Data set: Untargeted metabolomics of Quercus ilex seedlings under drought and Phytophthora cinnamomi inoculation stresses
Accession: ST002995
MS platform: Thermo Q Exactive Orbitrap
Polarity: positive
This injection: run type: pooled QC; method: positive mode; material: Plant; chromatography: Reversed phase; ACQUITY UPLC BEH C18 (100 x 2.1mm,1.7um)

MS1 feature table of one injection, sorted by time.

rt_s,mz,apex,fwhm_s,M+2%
471,421.2188,1.0e6,6,-
472,235.1663,2.5e6,5,-
472,195.1740,1.1e6,4,-
472,579.2190,1.1e6,4,-
472,235.1298,9.5e5,6,-
473,226.1797,7.1e6,3,-
473,529.3336,2.7e6,5,-
473,227.1637,1.3e6,6,-
473,195.1379,8.5e5,6,-
474,527.2453,5.2e6,7,5
474,251.1612,4.6e6,4,-
474,229.1794,4.5e6,4,-
474,351.2135,3.9e6,4,-
474,293.2105,1.2e6,8,-
474,625.3186,1.2e6,8,-
475,381.0573,2.9e6,3,-
475,359.0754,2.9e6,3,-
475,315.1925,1.9e6,4,-
476,489.3565,1.7e6,4,-
476,211.1689,8.5e5,7,-
477,250.1773,7.9e6,5,-
477,165.1270,1.9e6,3,-
477,313.1404,1.3e6,3,-
477,279.0929,1.1e6,3,-
477,547.2503,9.5e5,3,-
477,668.4357,8.5e5,4,-
477,247.1299,8.4e5,4,-
478,673.3910,8.9e6,4,9
478,453.3354,4.0e6,3,-
478,517.2399,2.7e6,3,-
478,275.1612,8.3e5,5,-
479,249.1456,2.2e6,4,-
479,237.1455,8.7e5,8,-
479,277.1769,5.2e6,4,-
479,423.2345,3.6e6,5,-
479,255.1950,1.4e6,4,-
479,363.2498,8.7e5,11,-
480,233.1507,3.8e6,3,-
480,203.1791,3.7e6,6,-
480,193.1584,3.4e6,3,-
480,221.1895,2.2e6,5,-
480,539.2820,2.0e6,7,-
480,241.1404,1.3e6,4,-
483,521.2711,2.9e6,5,-
483,279.1926,2.5e6,12,-
483,367.2811,3.9e6,7,-
483,453.3353,3.1e6,5,-
483,819.4486,2.7e6,5,14
483,239.1248,1.8e6,3,-
483,421.2188,1.2e6,10,-
483,489.3566,1.0e6,5,-
483,217.1430,8.5e5,4,-
484,277.1769,7.5e6,3,-
484,531.3493,4.1e6,5,-
484,255.1949,2.1e6,3,-
484,783.1906,2.0e6,6,-
484,805.1724,1.9e6,6,-
484,182.0232,1.7e6,214,-
484,501.2085,1.5e6,3,-
485,235.1661,2.0e6,4,-
485,105.0332,1.1e6,3,-
485,186.9806,1.1e6,214,-
485,367.1508,8.4e5,3,-
486,537.2659,4.4e6,5,-
486,307.2626,1.5e6,4,-
487,125.9860,8.8e6,44,-
487,409.1613,1.9e6,3,-
487,689.3860,1.8e6,4,-
487,577.2973,8.4e5,4,-
488,385.2917,2.7e6,5,-
488,379.2447,1.4e6,8,-
490,355.2447,6.0e6,3,-
490,333.2628,4.1e6,3,-
490,263.0557,3.6e6,18,-
490,259.1664,1.4e6,5,-
490,297.2419,1.2e6,3,-
490,315.2524,8.8e5,3,-
491,237.1845,2.6e6,4,-
491,527.2452,2.1e6,4,-
491,509.3674,1.0e6,4,-
492,531.3494,4.7e6,5,-
492,671.3752,4.4e6,4,-
492,529.3336,3.7e6,5,-
492,353.2291,3.1e6,3,-
492,451.3197,2.3e6,4,-
492,251.0586,1.9e6,4,-
492,341.2656,1.8e6,16,-
492,223.0632,1.5e6,16,-
492,227.1637,1.1e6,4,-
492,283.0849,1.0e6,3,-
492,489.3565,6.4e6,3,7
492,205.1583,3.3e6,3,-
492,668.4356,3.0e6,3,-
492,557.2923,2.5e6,9,-
492,471.3460,2.0e6,3,-
492,231.1350,1.6e6,11,-
492,541.2975,1.3e6,5,-
492,735.3612,1.3e6,3,-
492,241.2157,1.1e6,7,-
492,351.2136,8.5e5,3,-
493,261.1820,3.7e6,3,-
493,379.1719,9.0e5,6,-
494,325.2731,1.8e6,3,-
494,317.1354,1.3e6,4,-
494,237.1455,8.7e5,6,-
495,279.1926,2.4e6,8,-
496,513.2296,4.2e6,4,-
496,259.0936,2.0e6,4,-
496,163.0386,9.9e5,6,-
496,395.2760,9.2e5,5,-
497,203.1791,5.8e6,8,-
497,425.2502,1.2e6,6,-
497,385.1637,9.6e5,8,-
497,439.1719,8.7e5,6,-
498,276.2681,8.1e6,4,-
498,251.1613,2.7e6,4,-
498,193.1584,1.5e6,4,-
498,211.1689,1.4e6,4,-
498,263.1248,1.2e6,4,-
499,531.3494,4.3e6,6,-
501,140.0679,2.0e6,68,-
501,555.2766,5.1e6,5,-
501,139.0543,1.4e6,184,-
501,221.1895,1.4e6,14,-
502,255.1560,1.8e6,4,-
502,311.2187,1.7e6,4,-
502,249.1819,8.9e5,4,-
502,271.2262,8.9e5,4,-
505,170.0960,1.1e6,7,-
505,309.2030,8.5e5,7,-
505,529.3336,5.6e6,5,-
505,249.1456,3.8e6,3,-
505,291.2677,1.3e6,7,-
505,273.1530,1.3e6,4,-
505,309.2782,1.3e6,6,-
505,227.1637,9.2e5,4,-
506,249.1092,2.4e6,4,-
506,537.2659,1.6e6,4,-
507,341.2657,2.4e6,6,-
507,381.2603,1.5e6,5,-
508,847.1829,7.0e6,3,-
508,825.2011,5.0e6,3,-
508,161.0957,2.2e6,4,-
508,165.0544,1.5e6,4,-
508,203.1053,1.3e6,7,-
508,432.0774,1.3e6,4,-
508,365.1628,1.3e6,3,-
508,299.1612,1.1e6,4,-
508,339.1537,1.0e6,3,-
509,191.1426,2.7e6,4,-
509,279.0987,1.5e6,3,-
509,213.1245,1.4e6,3,-
509,415.2105,2.5e6,3,-
509,521.2711,2.3e6,4,-
509,432.2372,1.5e6,3,-
509,149.0958,1.1e6,4,-
510,123.1165,3.7e6,4,-
510,253.0742,2.8e6,3,-
510,275.2001,1.9e6,4,-
510,297.1820,1.2e6,3,-
510,625.3185,1.2e6,4,-
510,285.1004,1.2e6,4,-
511,673.3911,2.8e6,4,-
511,181.1219,1.7e6,4,-
511,497.2135,1.3e6,3,-
511,183.1376,9.8e5,4,-
511,227.1612,8.3e5,5,-
512,105.0333,3.0e6,3,-
512,425.2501,1.7e6,7,-
512,167.0700,1.7e6,3,-
513,293.2833,2.3e6,5,-
513,347.3149,1.6e6,5,-
513,311.2938,1.1e6,5,-
513,329.3044,9.2e5,5,-
514,259.1663,1.4e6,6,-
515,275.1612,2.0e6,5,-
515,365.2655,1.9e6,15,-
515,337.0672,1.2e6,3,-
515,160.0052,1.0e6,170,-
515,253.1791,9.2e5,4,-
517,555.2765,4.6e6,4,-
517,253.1404,3.0e6,3,-
517,527.3179,2.4e6,4,-
517,205.1947,1.2e6,4,-
517,231.1586,1.1e6,4,-
517,286.1244,9.8e5,4,-
518,847.1828,4.1e6,3,-
518,825.2010,3.9e6,3,-
518,129.1271,1.3e6,3,-
518,432.0774,1.2e6,4,-
518,125.9860,9.0e6,38,-
518,299.1612,6.9e6,3,-
518,199.1689,2.3e6,4,-
518,221.1168,2.1e6,3,-
518,111.1166,1.7e6,4,-
518,277.1790,1.3e6,4,-
518,294.2058,1.0e6,3,-
518,309.2051,9.8e5,4,-
519,274.2735,2.0e6,3,-
519,425.2502,1.3e6,4,-
520,221.1895,2.3e6,5,-
521,553.2609,1.2e6,4,-
521,523.2868,9.2e5,6,-
522,527.2453,5.4e6,3,-
522,172.1692,3.0e6,4,-
522,263.1976,2.3e6,3,-
522,194.1512,1.6e6,3,-
522,271.1687,8.3e5,3,-
522,290.2837,3.1e6,3,-
522,309.2782,1.4e6,6,-
522,291.2677,1.1e6,6,-
523,369.2969,7.3e6,11,-
523,673.3911,2.3e6,3,-
524,135.0800,3.3e6,2,-
524,347.3149,1.4e6,4,-
524,783.5001,1.2e6,3,-
524,311.2937,9.6e5,6,-
525,474.2840,7.8e6,3,-
525,483.2479,5.7e6,4,-
525,243.0955,5.5e6,3,-
525,119.0851,4.9e6,4,-
525,460.2684,4.7e6,4,-
525,499.1628,3.9e6,3,-
525,846.4406,3.7e6,3,-
525,867.3696,3.0e6,3,18
525,446.2528,3.0e6,4,-
525,281.1378,2.5e6,4,-
525,476.2634,2.1e6,4,-
525,79.0751,2.0e6,30,-
525,488.2996,1.5e6,3,-
525,247.5956,1.5e6,3,-
525,227.0820,1.1e6,4,-
525,458.2525,1.1e6,4,-
525,299.1484,1.1e6,3,-
525,505.1798,9.4e5,3,-
525,236.0875,9.1e5,3,-
525,483.1855,8.9e5,3,-
525,107.0852,8.7e5,5,-
525,489.3565,8.6e5,6,-
525,490.2790,8.3e5,4,-
526,462.2478,1.1e6,4,-
526,444.2371,9.6e5,4,-
526,423.2344,1.8e6,4,-
527,469.3303,1.7e6,3,-
527,487.3406,1.6e6,3,-
528,817.4328,3.7e6,3,-
528,365.2655,1.2e6,7,-
528,805.4329,9.0e5,7,-
529,249.1456,2.8e6,3,-
529,227.1637,1.7e6,3,-
529,419.2394,1.5e6,3,-
529,293.1506,1.1e6,6,-
530,521.2710,4.5e6,3,-
530,263.1976,2.0e6,9,-
530,359.2184,1.6e6,4,-
530,309.2782,1.4e6,5,-
530,327.2887,1.2e6,4,-
530,557.2921,8.5e5,4,-
530,471.3460,6.8e6,4,-
530,296.2191,6.1e6,4,-
530,635.4142,4.6e6,4,-
530,814.4933,2.9e6,3,-
530,797.4666,2.9e6,3,-
530,228.1954,2.8e6,4,-
530,261.1820,2.6e6,5,-
530,819.9504,2.0e6,2,-
530,205.1583,1.9e6,3,-
530,513.3386,1.4e6,2,-
530,252.2293,1.3e6,3,-
530,468.3285,1.3e6,3,-
530,239.2001,1.2e6,5,-
530,291.2677,1.2e6,4,-
531,881.4189,3.3e6,4,-
531,531.3490,1.1e6,6,-
531,175.1478,9.4e5,4,-
531,511.3385,8.3e5,8,-
532,537.2659,8.2e6,9,-
532,297.1820,1.3e6,4,-
532,275.2001,1.1e6,3,-
532,310.2348,9.9e5,4,-
533,345.2393,1.0e6,11,-
534,379.2447,1.2e6,5,-
535,817.4332,2.8e6,3,-
535,249.1819,3.5e6,4,-
535,671.3752,2.5e6,4,-
535,487.3407,1.7e6,3,-
535,469.3303,1.7e6,4,-
536,221.1168,6.8e6,3,-
536,471.3460,6.3e6,3,-
536,294.2059,5.5e6,3,-
536,539.2821,4.1e6,6,-
536,635.4141,4.1e6,3,-
536,881.4187,3.2e6,3,-
536,325.2707,2.5e6,6,-
536,538.2693,2.5e6,9,-
536,814.4931,2.4e6,3,-
536,277.1793,2.1e6,3,-
536,797.4666,2.1e6,3,-
536,163.9872,1.7e6,107,-
536,819.9507,1.5e6,3,-
536,203.1063,1.4e6,3,-
536,336.2520,1.2e6,3,-
536,161.0957,1.1e6,3,-
536,205.1583,1.1e6,4,-
536,331.0991,1.0e6,2,-
536,331.1873,9.8e5,4,-
536,435.3248,9.4e5,3,-
537,203.1791,3.4e6,15,-
537,241.1768,1.6e6,3,-
537,513.3385,1.5e6,5,-
537,532.3107,1.3e6,12,-
537,379.2811,8.7e5,5,-
539,359.2396,8.3e6,3,-
539,415.2106,5.0e6,4,-
539,149.0958,4.4e6,4,-
539,354.2843,3.8e6,3,-
539,150.0152,3.1e6,97,-
539,90.9764,3.0e6,62,-
539,453.1663,2.0e6,3,-
539,103.0751,9.6e5,6,-
539,655.3804,8.6e5,3,-
539,657.3960,5.5e6,4,-
540,225.1455,9.1e5,3,-
541,249.1818,4.6e6,3,-
541,553.2973,1.7e6,4,-
541,363.2499,1.1e6,6,-
542,671.3753,5.5e6,4,-
542,333.2029,2.8e6,5,-
543,91.0523,5.2e6,4,-
543,383.2763,3.3e6,3,-
543,351.2290,2.4e6,3,-
543,241.1770,2.3e6,4,-
543,361.2939,1.4e6,3,-
543,212.2367,3.9e6,3,-
543,263.1974,2.9e6,6,-
543,134.0961,1.9e6,3,-
543,76.3243,1.5e6,3,-
543,241.2158,1.5e6,8,-
543,76.1993,1.2e6,3,-
543,116.9881,1.0e6,6,-
544,76.0735,3.2e6,2,-
544,221.1167,8.9e5,3,-
545,453.3354,8.8e6,3,-
545,489.3566,4.6e6,5,-
545,735.3613,1.9e6,6,-
545,292.2237,1.5e6,5,-
545,668.4358,1.4e6,8,-
545,349.2706,9.0e5,3,-
545,267.1564,8.6e5,6,-
546,272.2580,1.9e6,3,-
546,205.1947,1.1e6,5,-
547,269.1718,1.3e6,3,-
547,140.0679,2.1e6,26,-
547,803.4538,2.0e6,3,-
547,553.2970,2.0e6,4,-
548,235.1688,5.0e6,3,-
549,338.2659,2.6e6,2,-
549,331.1872,1.8e6,3,-
549,337.0743,1.6e6,15,15
550,277.1793,9.0e6,3,-
550,290.2837,6.2e6,3,-
550,161.0957,1.6e6,3,-
550,261.1820,1.6e6,4,-
550,203.1063,1.0e6,3,-
551,511.3385,2.1e6,4,-
551,365.2655,1.8e6,10,-
551,307.2624,8.4e5,9,-
551,437.1925,3.6e6,3,-
552,369.2967,2.8e6,4,-
552,281.2082,1.0e6,7,-
554,345.2030,8.2e6,3,-
554,343.2949,4.7e6,3,-
554,365.2768,4.6e6,3,-
554,323.2211,4.5e6,3,-
554,249.1844,2.0e6,4,-
554,281.1718,2.0e6,4,-
554,271.1663,1.3e6,5,-
554,261.1244,1.2e6,3,-
555,351.2863,5.3e6,3,-
555,657.3962,2.1e6,3,-
555,285.2032,1.1e6,3,-
556,453.3354,4.5e6,3,-
556,389.2291,1.3e6,5,-
556,506.3831,1.1e6,3,-
556,489.3564,1.0e6,3,-
556,205.1583,9.5e5,3,-
556,267.1562,2.7e6,3,-
556,478.3207,1.8e6,3,-
556,219.1739,1.5e6,5,-
556,339.2500,1.2e6,4,-
556,405.2239,8.9e5,4,-
557,191.0851,4.3e6,3,-
557,277.1194,2.4e6,3,-
557,336.2502,1.2e6,4,-
558,221.1507,2.0e6,3,-
559,338.2659,6.0e6,3,-
559,803.4539,3.6e6,3,-
559,473.3617,1.8e6,5,-
559,455.3513,9.0e5,3,-
559,303.1948,8.6e5,3,-
